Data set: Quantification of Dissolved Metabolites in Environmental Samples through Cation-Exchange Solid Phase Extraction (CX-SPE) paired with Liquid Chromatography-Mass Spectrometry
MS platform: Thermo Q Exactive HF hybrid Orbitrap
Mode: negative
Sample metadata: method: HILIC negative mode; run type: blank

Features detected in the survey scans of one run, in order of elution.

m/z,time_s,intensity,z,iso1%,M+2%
370.869,676,3.7e4,-,-,-
191.493,677,4.3e4,-,-,-
108.995,677,4.3e4,-,-,-
259.936,677,4.0e4,-,-,-
207.050,677,3.7e4,-,-,-
104.034,678,5.7e4,-,-,-
219.175,678,4.4e4,-,-,-
217.072,678,3.8e4,-,-,-
188.094,678,3.8e4,-,-,-
61.009,678,3.5e4,-,-,-
122.035,679,2.3e5,-,-,-
212.020,680,5.8e4,-,-,-
227.161,680,4.5e4,-,-,-
88.987,682,4.2e4,-,-,-
93.045,682,3.8e4,-,-,-
113.023,683,3.6e4,-,-,-
373.023,684,1.5e5,-,-,-
395.005,684,6.8e4,-,-,-
350.044,684,6.1e4,-,-,-
61.004,685,5.2e4,-,-,-
124.001,686,5.0e4,-,-,-
61.017,687,7.5e4,-,-,-
257.013,687,3.8e4,-,-,-
114.935,688,1.3e5,-,-,-
61.002,689,1.8e5,-,-,-
139.031,692,5.5e4,-,-,-
267.073,693,6.6e4,-,-,-
125.899,694,7.0e4,-,-,-
61.017,694,6.1e4,-,-,-
94.029,695,1.3e5,-,-,-
141.000,695,1.1e5,-,-,-
190.073,695,1.1e5,-,-,-
204.089,695,5.2e4,-,-,-
227.160,695,5.0e4,-,-,-
182.931,695,4.4e4,-,-,-
117.045,695,4.3e4,-,-,-
90.009,696,1.9e5,-,-,-
210.059,696,1.7e5,-,-,-
172.062,696,1.1e5,-,-,-
210.078,696,9.6e4,-,-,-
133.040,696,9.4e4,-,-,-
160.051,696,9.3e4,-,-,-
193.073,696,6.5e4,-,-,-
93.020,696,6.4e4,-,-,-
212.131,696,6.2e4,-,-,-
135.030,696,5.2e4,-,-,-
188.057,696,5.0e4,-,-,-
174.078,696,4.8e4,-,-,-
178.062,696,4.5e4,-,-,-
172.070,696,4.4e4,-,-,-
168.077,696,4.2e4,-,-,-
229.084,696,3.8e4,-,-,-
114.935,697,1.1e5,-,-,-
157.011,698,5.5e4,-,-,-
217.072,698,3.9e4,-,-,-
61.004,698,3.9e4,-,-,-
214.080,699,2.4e5,-,-,-
141.000,699,1.3e5,-,-,-
283.629,699,5.7e4,-,-,-
167.053,699,4.3e4,-,-,-
268.902,699,4.0e4,-,-,-
98.966,699,3.7e4,-,-,-
162.030,699,3.6e4,-,-,-
233.924,700,1.4e5,-,-,-
283.639,700,7.3e4,-,-,-
61.036,700,7.1e4,-,-,-
237.090,700,6.4e4,-,-,-
196.063,700,5.3e4,-,-,-
243.100,700,4.6e4,-,-,-
92.032,700,4.3e4,-,-,-
169.052,700,3.9e4,-,-,-
211.277,701,5.8e4,-,-,-
119.946,702,6.5e4,-,-,-
149.054,702,3.9e4,-,-,-
93.017,702,3.6e4,-,-,-
176.082,703,4.2e4,-,-,-
560.876,703,3.6e4,-,-,-
300.905,704,7.9e4,-,-,-
211.074,704,4.2e4,-,-,-
61.001,705,2.4e5,-,-,-
161.045,705,1.3e5,-,-,-
212.017,705,6.6e4,-,-,-
146.045,705,4.5e4,-,-,-
157.086,705,4.3e4,-,-,-
61.017,705,5.3e4,-,-,-
199.062,705,4.1e4,-,-,-
156.943,706,1.4e5,-,-,-
137.046,709,3.9e4,-,-,-
151.051,709,3.7e4,-,-,-
115.050,709,3.6e4,-,-,-
61.027,710,7.3e4,-,-,-
61.010,711,4.8e4,-,-,-
104.024,711,4.5e4,-,-,-
61.002,712,2.2e5,-,-,-
78.958,712,4.3e4,-,-,-
94.004,712,4.1e4,-,-,-
287.912,712,3.6e4,-,-,-
341.109,713,1.1e5,-,-,-
78.973,713,4.6e4,-,-,-
129.018,713,3.6e4,-,-,-
